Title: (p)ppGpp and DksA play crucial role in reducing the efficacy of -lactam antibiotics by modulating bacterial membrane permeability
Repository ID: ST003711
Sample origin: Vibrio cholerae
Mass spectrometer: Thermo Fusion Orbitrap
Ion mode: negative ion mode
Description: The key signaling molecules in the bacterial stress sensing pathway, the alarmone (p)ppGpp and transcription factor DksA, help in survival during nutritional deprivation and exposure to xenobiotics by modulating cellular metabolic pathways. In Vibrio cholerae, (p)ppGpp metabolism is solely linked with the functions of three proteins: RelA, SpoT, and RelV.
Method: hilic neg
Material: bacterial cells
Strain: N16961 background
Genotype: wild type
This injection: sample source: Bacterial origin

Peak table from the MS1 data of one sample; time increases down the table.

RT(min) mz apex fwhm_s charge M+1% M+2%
3.56 230.905 1.7e4 18 - - -
3.56 277.861 1.7e4 16 - - -
3.56 338.817 1.6e4 14 - - -
3.56 450.706 1.6e4 18 - - -
3.56 286.867 1.5e4 16 - - -
3.56 235.919 1.5e4 18 - - -
3.56 360.799 1.2e4 12 - - -
3.56 212.934 1.2e4 16 - - -
3.56 380.768 1.0e4 21 - - -
3.56 510.661 1.0e4 20 - - -
3.56 288.864 9.8e3 21 - - -
3.56 252.952 9.6e3 11 - - -
3.56 342.812 9.4e3 12 - - -
3.56 348.914 9.1e3 11 - - -
3.56 434.732 8.9e3 18 - - -
3.56 584.594 8.7e3 12 - - -
3.56 310.958 8.5e3 9 - - -
3.56 346.935 8.4e3 11 - - -
3.56 414.747 8.2e3 12 - - -
3.56 458.823 8.0e3 9 - - -
3.56 364.794 7.2e3 11 - - -
3.56 281.855 6.0e3 7 - - -
3.56 456.698 5.8e3 11 - - -
3.56 449.012 5.4e3 28 - - -
3.56 662.521 5.3e3 14 - - -
3.56 514.656 5.2e3 12 - - -
3.56 412.750 5.2e3 9 - - -
3.56 267.233 4.6e3 11 - - -
3.59 302.841 3.7e4 16 - - -
3.59 385.100 2.9e4 14 - - -
3.59 304.838 2.8e4 18 - - -
3.59 201.997 2.2e4 18 - - -
3.59 176.975 1.6e4 14 - - -
3.59 343.004 1.6e4 37 - - -
3.59 340.814 1.6e4 18 - - -
3.59 264.885 1.3e4 18 - - -
3.59 454.700 1.3e4 16 - - -
3.59 423.056 1.1e4 11 - - -
3.59 312.869 1.1e4 16 - - -
3.59 306.835 8.8e3 20 - - -
3.59 200.981 7.7e3 18 - - -
3.59 676.498 7.6e3 11 - - -
3.59 460.820 7.0e3 11 - - -
3.59 222.963 6.4e3 12 - - -
3.59 496.989 6.2e3 12 - - -
3.59 322.898 6.0e3 12 - - -
3.59 701.493 5.6e3 12 - - -
3.59 136.863 4.9e3 16 - - -
3.59 326.885 4.8e3 12 - - -
3.62 365.051 2.3e4 35 - - -
3.62 452.703 2.2e4 20 - - -
3.62 436.729 1.5e4 20 - - -
3.62 452.913 1.1e4 37 - - -
3.62 325.032 1.1e4 34 - - -
3.62 524.638 1.0e4 14 - - -
3.62 564.801 9.8e3 32 - - -
3.62 602.565 8.5e3 14 - - -
3.62 492.866 7.8e3 32 - - -
3.62 422.846 6.0e3 7 - - -
3.62 124.001 5.2e3 32 - - -
3.62 588.589 5.0e3 9 - - -
3.65 341.006 4.3e4 35 - - -
3.65 351.035 2.0e4 34 - - -
3.65 376.983 1.5e4 35 - - -
3.65 173.057 8.2e3 21 - - -
3.65 349.077 6.0e3 27 - - -
3.65 169.087 4.8e3 16 - - -
3.68 231.135 1.0e4 9 - - -
3.71 341.745 5.6e3 43 - - -
3.71 243.006 5.0e3 32 - - -
3.71 166.834 4.9e3 9 - - -
3.71 145.112 4.6e3 14 - - -
3.74 708.352 1.3e4 46 - - -
3.74 118.969 7.2e3 89 - - -
3.74 121.039 5.1e3 18 - - -
3.77 112.896 3.4e4 103 - - -
3.77 392.653 1.5e4 51 - - -
3.77 361.713 1.1e4 64 - - -
3.77 297.907 1.0e4 21 - - -
3.77 364.773 7.8e3 53 - - -
3.77 226.937 7.8e3 126 - - -
3.77 300.749 7.8e3 87 - - -
3.77 324.914 7.7e3 83 - - -
3.77 166.860 7.4e3 60 - - -
3.77 298.752 6.9e3 43 - - -
3.77 155.046 5.1e3 14 - - -
3.77 526.541 4.6e3 18 - - -
3.80 374.802 9.4e3 82 - - -
3.80 634.419 9.2e3 50 - - -
3.80 234.158 8.9e3 206 - - -
3.80 686.386 8.9e3 48 - - -
3.80 333.884 8.5e3 19 - - -
3.80 93.034 6.3e3 112 - - -
3.80 374.985 5.4e3 23 - - -
3.80 162.957 4.9e3 37 - - -
3.80 250.822 4.6e3 12 - - -
3.83 112.985 3.0e4 158 - - -
3.83 186.019 1.9e4 21 - - -
3.83 688.384 1.6e4 46 - - -
3.83 286.854 1.1e4 76 - - -
